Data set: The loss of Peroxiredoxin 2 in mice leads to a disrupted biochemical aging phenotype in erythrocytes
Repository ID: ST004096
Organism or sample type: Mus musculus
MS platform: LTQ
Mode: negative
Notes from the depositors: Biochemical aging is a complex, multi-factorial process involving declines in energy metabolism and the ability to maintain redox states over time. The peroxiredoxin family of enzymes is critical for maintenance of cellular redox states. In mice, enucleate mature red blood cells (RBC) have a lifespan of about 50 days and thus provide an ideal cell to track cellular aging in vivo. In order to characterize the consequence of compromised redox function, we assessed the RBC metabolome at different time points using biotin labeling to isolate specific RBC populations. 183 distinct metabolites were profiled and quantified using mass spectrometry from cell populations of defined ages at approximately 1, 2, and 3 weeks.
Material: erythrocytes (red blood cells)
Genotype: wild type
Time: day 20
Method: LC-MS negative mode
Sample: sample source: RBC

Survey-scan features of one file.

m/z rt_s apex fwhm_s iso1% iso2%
271.2 201 2.3e3 11 - -
156.4 201 2.2e3 10 - -
266.9 201 1.7e3 4 - -
270.2 201 1.5e3 10 - -
288.5 201 9.9e2 5 - -
286.7 201 1.6e3 11 - -
434.1 201 9.2e2 7 - -
366.0 201 9.2e2 4 - -
429.7 201 8.9e2 5 - -
450.5 201 8.9e2 6 - -
208.1 202 5.6e3 2 - -
330.6 202 2.5e3 6 - -
523.2 202 1.0e3 6 - -
337.9 202 8.9e2 4 - -
160.4 202 1.7e3 5 - -
309.0 202 1.2e3 2 - -
392.7 202 1.1e3 3 - -
505.8 202 9.9e2 3 - -
347.8 202 9.7e2 5 - -
501.6 202 9.0e2 2 - -
252.0 203 1.2e4 3 - -
142.3 203 3.3e3 3 - -
457.4 203 1.2e3 4 - -
363.8 203 9.1e2 4 - -
430.1 204 2.4e3 2 - -
311.3 204 1.7e3 8 - -
373.6 204 1.1e3 2 - -
417.8 204 1.4e3 3 - -
518.2 204 1.3e3 12 - -
474.7 204 9.1e2 3 - -
208.1 205 5.4e3 2 - -
201.1 205 2.8e3 7 - -
412.3 205 1.2e3 5 - -
313.1 205 3.9e3 3 - -
209.1 205 1.9e3 4 - -
314.2 205 1.5e3 2 - -
325.0 205 9.1e2 3 - -
328.2 205 2.1e3 4 - -
460.2 205 1.6e3 3 - -
268.2 205 1.3e3 5 - -
446.5 205 1.1e3 4 - -
410.0 205 9.3e2 5 - -
246.2 206 1.6e3 11 - -
476.1 206 1.3e3 2 - -
516.5 206 1.1e3 2 - -
272.2 206 1.0e3 6 - -
463.3 206 9.9e2 6 - -
445.0 206 1.6e3 2 - -
250.2 206 1.3e3 6 - -
303.2 206 1.2e3 3 - -
447.8 206 9.9e2 5 - -
511.0 206 9.9e2 3 - -
491.1 206 9.2e2 3 - -
432.2 207 7.7e3 2 24 19
224.2 207 1.8e3 2 - -
315.1 207 1.3e3 4 - -
272.9 207 1.9e3 9 - -
301.0 207 1.6e3 2 - -
367.7 207 9.9e2 3 - -
234.2 207 9.8e2 3 - -
402.8 207 9.3e2 5 - -
144.4 208 4.3e3 7 - -
328.9 208 1.9e3 11 - -
266.9 208 1.5e3 3 - -
274.2 208 1.1e3 6 - -
421.7 208 9.9e2 2 - -
366.7 208 9.9e2 6 - -
399.1 208 9.1e2 6 - -
440.6 208 2.1e3 13 - -
456.4 208 1.5e3 9 - -
308.8 208 1.0e3 11 - -
428.9 209 9.9e2 6 - -
395.1 209 9.6e2 5 - -
576.3 209 9.3e2 4 - -
154.2 209 1.8e3 8 - -
373.3 209 1.7e3 2 - -
396.0 209 1.1e3 9 - -
445.8 209 1.0e3 3 - -
462.0 209 1.0e3 4 - -
463.9 209 9.2e2 6 - -
164.1 210 1.1e4 3 - -
414.9 210 1.2e3 8 - -
437.7 210 1.1e3 3 - -
354.7 210 1.0e3 5 - -
149.1 210 1.1e4 3 - -
374.5 210 1.2e3 9 - -
196.1 211 1.8e3 3 - -
463.4 211 9.4e2 6 - -
328.4 211 1.7e3 5 - -
296.4 211 1.2e3 4 - -
280.3 211 1.0e3 3 - -
341.2 211 9.0e2 8 - -
144.3 211 8.6e3 2 - -
539.9 211 1.0e3 3 - -
403.7 211 9.8e2 3 - -
238.0 211 9.0e2 3 - -
313.1 212 2.9e3 5 - -
258.6 212 1.4e3 3 - -
396.6 212 1.4e3 6 - -
315.2 212 1.4e3 8 - -
314.2 212 1.1e3 5 - -
363.2 212 1.1e3 8 - -
441.7 212 1.0e3 3 - -
500.5 212 9.3e2 4 - -
418.4 212 2.4e3 14 - -
417.3 212 1.4e3 3 - -
228.2 213 4.7e3 4 - -
502.3 213 1.4e3 3 - -
348.8 213 1.2e3 2 - -
342.4 213 1.2e3 6 - -
416.7 213 1.1e3 7 - -
365.4 213 1.1e3 9 - -
424.7 213 9.1e2 6 - -
328.6 213 2.3e3 16 - -
441.1 214 2.8e3 1 - -
202.3 214 2.5e3 3 - -
266.9 214 1.8e3 10 - -
329.3 214 1.5e3 6 - -
456.0 214 1.2e3 3 - -
259.1 214 1.1e3 8 - -
460.2 214 1.1e3 4 - -
527.0 214 1.0e3 5 - -
438.5 214 1.4e3 3 - -
216.2 214 1.2e3 6 - -
474.6 214 1.0e3 10 - -
520.2 214 9.7e2 6 - -
468.4 214 9.5e2 5 - -
375.2 215 1.0e3 2 - -
457.0 215 9.7e2 9 - -
398.6 215 1.0e3 18 - -
462.9 215 9.7e2 4 - -
221.1 216 2.8e3 2 - -
564.3 216 1.3e3 3 - -
420.0 216 1.2e3 5 - -
397.4 216 1.1e3 3 - -
267.9 216 9.8e2 3 - -
417.0 216 1.7e3 3 - -
428.6 216 1.0e3 6 - -
540.6 216 1.0e3 7 - -
665.9 216 9.8e2 2 - -
500.6 216 1.7e3 2 43 -
404.8 216 9.0e2 6 - -
356.0 217 1.0e3 5 - -
447.8 217 9.1e2 5 - -
469.1 217 6.3e3 2 27 13
417.9 217 1.9e3 12 - -
513.1 217 1.9e3 2 39 -
491.0 217 1.3e3 2 - -
415.8 217 1.0e3 6 - -
454.8 217 9.8e2 4 - -
339.0 217 9.0e2 6 - -
433.3 217 8.9e2 8 - -
414.4 217 8.9e2 7 - -
493.6 218 1.2e3 3 - -
303.9 218 9.9e2 4 - -
476.4 218 1.4e3 6 - -
266.3 218 1.3e3 3 - -
464.4 218 1.2e3 2 - -
246.9 218 1.1e3 6 - -
221.1 219 3.5e3 2 - -
273.1 219 1.7e3 2 - -
224.1 219 1.5e3 3 - -
395.4 219 1.1e3 11 - -
272.3 219 1.1e3 6 - -
374.5 219 9.7e2 6 - -
399.5 219 9.0e2 6 - -
321.4 219 8.9e2 4 - -
311.8 219 1.7e3 4 - -
505.9 219 1.4e3 7 - -
599.8 219 1.0e3 4 - -
434.3 220 1.8e3 12 - -
537.2 220 9.6e2 4 - -
476.7 220 9.6e2 9 - -
456.4 220 1.6e3 9 - -
408.5 220 1.0e3 6 - -
144.4 221 7.3e3 5 - -
502.0 221 1.3e3 7 - -
300.5 221 1.3e3 8 - -
340.7 221 9.5e2 6 - -
440.1 221 2.8e3 2 - -
325.3 221 2.2e3 4 - -
280.5 221 1.9e3 3 - -
250.2 221 1.5e3 4 - -
396.6 221 1.3e3 4 38 -
493.9 221 1.1e3 6 - -
559.8 221 1.0e3 4 - -
443.2 221 8.9e2 3 - -
286.7 222 1.9e3 15 28 -
296.6 222 1.2e3 4 - -
366.7 222 1.1e3 4 - -
462.5 222 1.0e3 6 - -
302.5 222 9.3e2 15 - -
455.6 222 1.0e3 3 - -
617.4 222 9.7e2 4 - -
507.0 222 9.4e2 5 - -
461.6 222 9.4e2 8 - -
315.1 222 1.2e3 4 - -
480.2 222 1.1e3 6 - -
448.3 222 9.1e2 8 - -
373.6 223 1.3e3 1 - -
540.6 223 1.2e3 6 - -
395.7 223 1.2e3 6 - -
406.3 223 1.1e3 5 - -
585.2 223 9.3e2 5 - -
418.1 223 2.2e3 4 - -
257.2 223 2.1e3 4 - -
564.7 223 8.9e2 6 - -
474.3 224 1.1e3 8 - -
308.6 224 1.0e3 12 - -
492.4 224 9.9e2 4 - -
405.3 224 9.4e2 4 - -
484.1 225 1.3e3 2 - -
326.4 225 1.2e3 8 - -
466.6 225 1.1e3 4 - -
289.0 225 1.1e3 4 - -
348.6 225 1.0e3 5 - -
345.6 225 9.6e2 6 - -
514.5 225 9.6e2 8 - -
429.0 225 9.6e2 6 - -
260.8 225 9.4e2 5 - -
441.8 225 9.2e2 3 - -
356.2 225 2.2e3 2 - -
246.5 225 1.5e3 8 - -
327.0 226 1.6e3 10 - -
258.6 226 1.2e3 6 - -
454.5 226 1.1e3 2 - -
500.5 226 9.9e2 8 - -
430.8 226 9.7e2 6 - -
446.8 226 1.4e3 3 - -
365.4 226 1.1e3 9 - -
388.7 226 1.0e3 4 - -
394.9 226 9.7e2 5 - -
524.6 226 9.4e2 13 - -
393.0 226 9.3e2 6 - -
474.9 227 1.0e3 2 - -
554.2 227 9.9e2 3 - -
502.8 227 1.3e3 2 - -
479.2 227 1.1e3 7 - -
537.8 227 1.1e3 2 - -
429.7 227 9.1e2 3 - -
362.8 228 1.2e3 4 - -
450.9 228 9.7e2 3 - -
301.1 228 2.5e3 4 - -
286.9 228 1.5e3 9 - -
329.5 228 1.3e3 5 - -
455.3 228 1.3e3 5 - -
298.5 228 1.0e3 2 - -
286.4 228 2.1e3 2 - -
456.5 228 1.9e3 2 - -
274.9 228 1.8e3 5 - -
266.5 228 1.7e3 5 - -
303.1 228 1.1e3 2 - -
525.6 228 1.1e3 3 55 -
412.0 228 1.0e3 4 - -
389.6 228 1.0e3 4 - -
425.9 228 1.0e3 2 - -
302.2 228 1.0e3 3 - -
445.9 228 9.9e2 2 - -
452.5 228 9.6e2 17 - -
507.0 228 9.5e2 5 - -
120.3 229 3.1e3 12 - -
228.2 229 2.4e3 11 - -
500.3 229 1.9e3 6 - -
272.3 229 1.2e3 5 - -
327.3 229 1.2e3 5 - -
511.3 229 1.0e3 1 - -
432.4 229 9.8e2 2 - -
204.2 229 2.7e3 2 - -
374.5 229 1.1e3 1 - -
344.7 229 1.1e3 7 - -
399.3 229 1.1e3 5 - -
241.2 230 3.5e3 18 - -
266.8 230 2.1e3 6 - -
523.7 230 1.8e3 2 - -
300.3 230 1.6e3 10 - -
363.3 230 1.2e3 3 - -
488.5 230 9.9e2 2 - -
455.7 230 1.2e3 7 - -
387.2 230 1.1e3 5 - -
577.7 230 9.0e2 4 - -
350.5 231 2.6e3 11 - -
501.3 231 1.6e3 6 - -
484.7 231 1.4e3 4 - -
441.6 231 1.2e3 3 - -
547.4 231 9.0e2 5 - -
402.9 231 1.6e3 6 - -
250.2 231 1.5e3 6 - -
328.1 231 1.3e3 3 - -
461.1 231 1.2e3 5 - -
412.3 231 1.2e3 5 - -
392.7 231 1.2e3 3 - -
472.1 231 1.1e3 2 - -
264.3 232 1.3e3 8 - -
370.8 232 1.1e3 5 - -
342.3 232 9.1e2 3 - -
329.0 233 1.6e3 6 - -
222.2 233 1.4e3 10 - -
413.5 233 9.9e2 2 - -
449.5 233 1.1e3 6 - -
464.3 233 1.1e3 5 - -
224.2 233 9.9e2 6 - -
418.5 234 2.5e3 12 - -
330.7 234 1.9e3 5 - -
315.1 234 1.5e3 3 - -
303.4 234 1.2e3 5 - -
395.5 234 1.2e3 4 - -
564.5 234 1.0e3 2 - -
476.5 234 9.7e2 7 - -
314.1 234 9.5e2 3 - -
391.0 234 9.1e2 2 - -
447.1 234 9.0e2 5 - -
154.1 234 1.6e3 9 - -
670.1 234 1.1e3 3 - -
357.5 234 1.1e3 5 - -
393.7 234 9.8e2 8 - -
388.2 234 9.3e2 6 - -
313.2 235 2.4e3 6 - -
373.6 235 1.9e3 4 - -
494.5 235 1.2e3 2 - -
529.8 235 9.4e2 7 - -
408.7 235 9.0e2 8 - -
384.5 235 1.6e3 7 - -
309.3 235 1.4e3 4 - -
500.9 235 1.2e3 4 - -
708.2 235 9.0e2 6 - -
238.3 235 8.9e2 6 - -
308.9 236 1.3e3 4 - -
260.3 236 1.3e3 3 - -
527.2 236 1.2e3 3 - -
226.3 236 1.2e3 11 - -
368.4 236 1.1e3 2 - -
316.6 236 2.8e3 8 - -
328.2 236 1.7e3 3 - -
552.4 236 1.3e3 8 - -
392.4 236 1.2e3 6 - -
339.3 236 1.0e3 18 - -
424.6 236 1.0e3 8 - -
479.5 236 9.9e2 6 - -
329.4 237 1.8e3 7 - -
327.0 237 1.2e3 5 - -
604.1 237 1.1e3 4 - -
395.9 237 1.1e3 5 - -
395.0 237 9.2e2 5 - -
287.2 237 9.1e2 6 - -
415.3 237 1.5e3 3 - -
414.3 237 1.4e3 5 - -
342.8 237 1.1e3 4 - -
457.5 237 1.0e3 2 - -
518.3 237 9.4e2 5 - -
202.3 238 2.9e3 3 - -
314.4 238 1.2e3 11 - -
434.3 238 1.2e3 8 - -
443.9 238 1.2e3 4 - -
426.0 238 9.4e2 5 - -
373.0 238 2.0e3 4 - -
442.8 238 1.5e3 2 - -
545.9 238 1.3e3 3 - -
487.7 238 1.0e3 3 - -
375.7 238 9.8e2 11 - -
393.0 238 9.1e2 6 - -
466.9 238 9.0e2 5 - -
242.3 239 1.1e4 2 - -
367.5 239 1.5e3 3 - -
303.1 239 1.3e3 12 - -
303.9 239 1.3e3 3 - -
340.6 239 1.3e3 3 - -
418.9 239 1.0e3 2 - -
417.0 239 2.0e3 5 - -
298.2 239 2.0e3 3 - -
363.4 239 9.4e2 6 - -
225.1 239 1.9e3 13 - -
387.8 239 1.2e3 8 - -
308.6 239 1.2e3 9 - -
389.0 239 1.0e3 4 - -
562.3 239 9.8e2 5 - -
447.1 239 9.7e2 2 - -
398.8 239 9.0e2 5 - -
272.7 240 2.3e3 5 - -
345.0 240 1.7e3 8 - -
341.1 240 1.7e3 4 - -
429.4 240 1.1e3 5 - -
404.1 240 1.0e3 10 - -
345.9 240 9.6e2 4 - -
327.3 240 1.8e3 4 - -
364.2 240 1.8e3 12 - -
350.2 240 1.4e3 3 - -
369.8 240 1.2e3 5 - -
343.1 240 1.1e3 5 - -
416.4 240 9.9e2 6 - -
516.9 240 9.5e2 8 - -
532.1 240 9.5e2 6 - -
479.0 240 9.0e2 3 - -
324.6 240 9.0e2 5 - -
439.9 241 1.5e3 4 - -
392.6 241 1.5e3 4 - -
301.1 241 1.3e3 5 - -
363.0 241 1.1e3 2 - -
313.8 241 3.6e3 2 - -
282.2 241 2.4e3 6 - -
259.3 241 1.7e3 2 - -
